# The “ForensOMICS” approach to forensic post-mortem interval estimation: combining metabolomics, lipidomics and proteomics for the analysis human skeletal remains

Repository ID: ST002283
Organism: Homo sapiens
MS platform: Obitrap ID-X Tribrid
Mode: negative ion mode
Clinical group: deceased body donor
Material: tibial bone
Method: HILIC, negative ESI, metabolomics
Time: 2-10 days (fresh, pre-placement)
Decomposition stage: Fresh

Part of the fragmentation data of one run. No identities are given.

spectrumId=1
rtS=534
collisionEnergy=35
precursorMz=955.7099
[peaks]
(909.6456 100)
(819.5824 33)
(813.0952 9)
(777.5417 44)
(532.7080 8)
(360.1945 8)
(313.3376 10)
(311.1466 8)
(277.3469 7)
(224.8173 8)
(223.2360 7)
(217.9459 7)
(212.8359 8)
(208.9176 7)
(168.0375 6)
(154.8607 7)
(135.9044 6)
(128.1412 6)
(114.0674 7)
(102.9558 4)
(99.8844 4)
$$$$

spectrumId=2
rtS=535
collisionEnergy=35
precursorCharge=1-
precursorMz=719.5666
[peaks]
(584.5805 6)
(342.6167 6)
(229.3148 7)
(225.2489 6)
(198.6524 6)
(173.4037 100)
(119.4682 6)
(97.0658 9)
$$$$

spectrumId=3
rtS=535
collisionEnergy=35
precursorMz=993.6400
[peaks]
(947.7097 71)
(938.2599 23)
(797.6519 57)
(541.8066 18)
(489.2460 17)
(408.1108 18)
(376.1268 17)
(362.0393 20)
(352.7264 19)
(281.2468 22)
(200.1125 16)
(180.9717 23)
(156.8136 15)
(115.0764 12)
(112.9849 100)
(110.1467 14)
$$$$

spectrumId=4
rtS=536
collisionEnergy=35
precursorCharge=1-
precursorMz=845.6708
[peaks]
(800.6542 38)
(786.6520 100)
(501.4422 29)
(461.3604 25)
(244.8756 27)
(197.8984 22)
(136.1278 24)
$$$$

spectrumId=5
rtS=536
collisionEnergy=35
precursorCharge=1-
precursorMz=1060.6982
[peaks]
(942.8934 22)
(928.3210 21)
(776.0187 22)
(576.7384 23)
(392.9563 20)
(360.3410 21)
(349.9016 20)
(327.0013 22)
(305.9811 17)
(300.0226 20)
(248.9588 44)
(206.2653 21)
(180.9714 16)
(124.8439 13)
(112.9849 100)
(108.1150 15)
$$$$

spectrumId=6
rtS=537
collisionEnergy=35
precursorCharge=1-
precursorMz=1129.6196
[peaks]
(968.0455 35)
(707.1655 42)
(649.4423 40)
(632.2662 36)
(302.9695 31)
(273.9227 35)
(248.9592 49)
(196.9383 33)
(128.9131 25)
(123.9905 26)
(112.9848 100)
$$$$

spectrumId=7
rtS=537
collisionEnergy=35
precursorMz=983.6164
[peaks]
(797.6500 100)
(732.1068 22)
(631.6122 22)
(358.2600 22)
(350.7501 24)
(349.4023 24)
(252.1341 21)
(194.1101 20)
(168.0066 17)
(166.0811 19)
(163.9638 20)
(118.1577 15)
(108.0317 12)
(102.9561 71)
$$$$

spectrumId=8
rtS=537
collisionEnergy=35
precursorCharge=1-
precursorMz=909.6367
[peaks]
(909.6418 87)
(828.7975 19)
(379.3067 19)
(374.3391 19)
(264.8967 18)
(162.0101 16)
(98.0993 9)
(96.9594 100)
$$$$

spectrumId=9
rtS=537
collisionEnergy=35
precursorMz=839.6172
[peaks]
(822.5978 100)
(575.1917 100)
(150.0554 78)
(141.9078 78)
$$$$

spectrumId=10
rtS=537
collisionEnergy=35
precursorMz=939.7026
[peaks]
(893.6227 100)
(761.4203 51)
(373.9597 26)
(194.9233 24)
(97.0869 16)
$$$$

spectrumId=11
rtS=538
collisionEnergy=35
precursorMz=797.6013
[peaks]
(751.5032 24)
(660.3950 21)
(619.4047 100)
(581.5819 21)
(553.5834 18)
(454.5205 17)
(248.0237 15)
(169.9932 15)
(168.0423 20)
(163.0238 14)
(152.8948 14)
$$$$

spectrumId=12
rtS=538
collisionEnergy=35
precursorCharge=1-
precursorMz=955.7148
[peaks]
(920.5561 7)
(909.6456 100)
(908.6489 6)
(819.5803 21)
(777.5402 32)
(764.4691 6)
(507.6037 7)
(484.2859 7)
(389.9366 6)
(305.7063 6)
(286.3185 6)
(223.9470 5)
(121.8931 4)
$$$$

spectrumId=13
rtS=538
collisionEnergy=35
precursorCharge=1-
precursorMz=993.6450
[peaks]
(901.9204 4)
(857.6730 5)
(797.6509 88)
(718.2360 4)
(672.6060 4)
(389.6771 4)
(281.2465 5)
(195.8129 4)
(180.9719 20)
(170.0836 3)
(168.0423 7)
(116.1570 2)
(112.9849 100)
(103.9581 2)
$$$$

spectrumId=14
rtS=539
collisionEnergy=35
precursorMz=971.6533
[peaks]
(925.7016 39)
(907.6929 47)
(503.6645 34)
(281.2467 100)
(208.2663 26)
(152.0297 21)
(140.8300 21)
(132.1050 19)
(130.9827 61)
(100.9327 25)
$$$$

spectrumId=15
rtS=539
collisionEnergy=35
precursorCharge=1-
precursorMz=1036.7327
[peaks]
(1008.7220 90)
(800.1253 90)
(709.2481 100)
(200.1764 73)
(115.9796 64)
(112.9848 94)
$$$$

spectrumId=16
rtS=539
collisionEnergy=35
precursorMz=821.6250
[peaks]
(771.6343 100)
(669.7617 3)
(432.7782 3)
(287.0194 3)
(168.0418 14)
(134.1604 2)
(113.0244 2)
$$$$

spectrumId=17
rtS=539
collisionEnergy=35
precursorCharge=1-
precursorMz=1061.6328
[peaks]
(836.7943 20)
(797.6461 23)
(582.7415 16)
(537.2178 15)
(518.0847 16)
(490.8142 17)
(486.4241 16)
(449.3790 18)
(360.2863 16)
(268.7891 17)
(259.0576 14)
(248.9581 37)
(180.9717 23)
(145.9800 14)
(141.8494 11)
(115.9497 9)
(112.9848 100)
(109.1486 9)
(106.9262 9)
$$$$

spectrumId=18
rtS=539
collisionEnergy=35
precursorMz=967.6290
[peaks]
(771.6348 89)
(378.8883 13)
(286.1749 11)
(281.2474 39)
(255.2309 33)
(209.1179 15)
(180.9720 25)
(112.9848 100)
(96.9597 7)
$$$$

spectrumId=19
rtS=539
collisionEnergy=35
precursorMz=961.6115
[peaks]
(943.5829 9)
(436.2421 9)
(268.2082 9)
(255.2605 8)
(187.0762 8)
(184.0567 7)
(174.9550 100)
(165.9700 6)
(151.9385 6)
(146.9603 56)
(143.9478 7)
(118.9656 10)
$$$$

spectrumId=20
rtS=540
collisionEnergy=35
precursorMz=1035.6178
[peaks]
(926.1304 23)
(692.9059 19)
(560.3853 18)
(529.6955 21)
(490.5146 19)
(375.2832 18)
(327.8708 20)
(301.1508 17)
(204.9877 14)
(202.2330 16)
(114.1523 10)
(112.9848 100)
(109.8603 11)
(109.1252 11)
(102.9011 12)
$$$$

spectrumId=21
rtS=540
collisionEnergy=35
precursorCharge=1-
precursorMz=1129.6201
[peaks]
(735.5631 71)
(509.9707 76)
(448.2031 75)
(256.0351 78)
(237.1230 61)
(221.2830 64)
(132.0610 47)
(113.0149 37)
(112.9848 100)
$$$$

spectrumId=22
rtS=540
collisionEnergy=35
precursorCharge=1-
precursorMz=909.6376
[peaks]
(909.6433 100)
(707.7269 25)
(601.8157 26)
(600.3896 33)
(405.3708 29)
(247.9903 29)
(201.0824 25)
(188.8396 25)
(165.1254 25)
(151.9621 21)
(135.8508 23)
(96.9689 28)
(96.9622 14)
(96.9594 98)
$$$$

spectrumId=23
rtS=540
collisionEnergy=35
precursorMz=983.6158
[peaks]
(797.6501 92)
(795.8904 42)
(771.6332 64)
(717.8630 43)
(477.2868 41)
(303.2835 42)
(281.8527 43)
(255.2316 53)
(242.1571 41)
(176.8100 42)
(167.0300 37)
(138.0973 34)
(112.9850 35)
(107.9339 31)
(102.9561 100)
$$$$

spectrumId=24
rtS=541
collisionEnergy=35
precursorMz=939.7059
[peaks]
(893.6228 100)
(883.9079 43)
(761.4197 100)
(365.0134 41)
(142.9353 30)
$$$$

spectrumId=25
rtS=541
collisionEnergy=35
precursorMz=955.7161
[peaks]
(909.6454 100)
(819.5797 32)
(777.5421 35)
(717.7341 9)
(607.8912 8)
(438.0126 7)
(428.1223 7)
(363.1053 7)
(242.1323 7)
(241.1057 7)
(216.8894 7)
(111.0818 5)
(110.9982 4)
(109.0787 5)
$$$$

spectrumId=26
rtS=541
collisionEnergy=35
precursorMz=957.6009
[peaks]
(911.6415 43)
(821.5822 25)
(771.6368 100)
(555.8101 26)
(512.0576 23)
(398.2262 27)
(306.1336 24)
(222.2189 21)
(212.1500 21)
(195.2470 23)
(170.9431 24)
(147.9488 20)
(104.9177 12)
(102.9561 31)
$$$$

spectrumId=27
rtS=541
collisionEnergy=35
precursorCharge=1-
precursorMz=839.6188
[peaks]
(793.6420 100)
(703.5610 73)
(522.7198 60)
(475.4283 52)
(281.2482 66)
(250.1493 46)
(241.7524 50)
(219.7660 46)
(208.0835 42)
(207.8262 42)
(205.1895 41)
(193.1181 42)
(188.9213 42)
(165.9496 40)
(152.8586 36)
(125.0963 77)
(98.9422 31)
(90.0608 24)
$$$$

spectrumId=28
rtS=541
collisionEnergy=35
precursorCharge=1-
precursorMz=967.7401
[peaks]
(922.8129 5)
(831.6600 6)
(773.2255 7)
(771.6352 89)
(327.2141 4)
(319.7204 5)
(281.2468 18)
(255.2312 17)
(250.8835 5)
(209.1170 7)
(190.2289 4)
(180.9721 19)
(168.0423 7)
(156.9856 4)
(152.1575 3)
(115.1013 3)
(112.9848 100)
(110.1436 2)
(104.0856 3)
$$$$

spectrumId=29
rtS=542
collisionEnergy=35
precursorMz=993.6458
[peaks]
(797.6516 76)
(338.1259 9)
(281.2473 55)
(267.0442 9)
(209.1173 13)
(180.9719 31)
(155.1037 9)
(143.9861 7)
(122.0724 6)
(112.9848 100)
$$$$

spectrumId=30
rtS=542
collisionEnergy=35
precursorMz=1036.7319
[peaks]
(534.5603 21)
(484.2991 19)
(371.0245 19)
(343.3775 19)
(309.7256 20)
(261.1138 19)
(252.8510 20)
(248.9588 38)
(179.9597 21)
(134.0478 14)
(123.1484 13)
(112.9848 100)
(109.0824 12)
$$$$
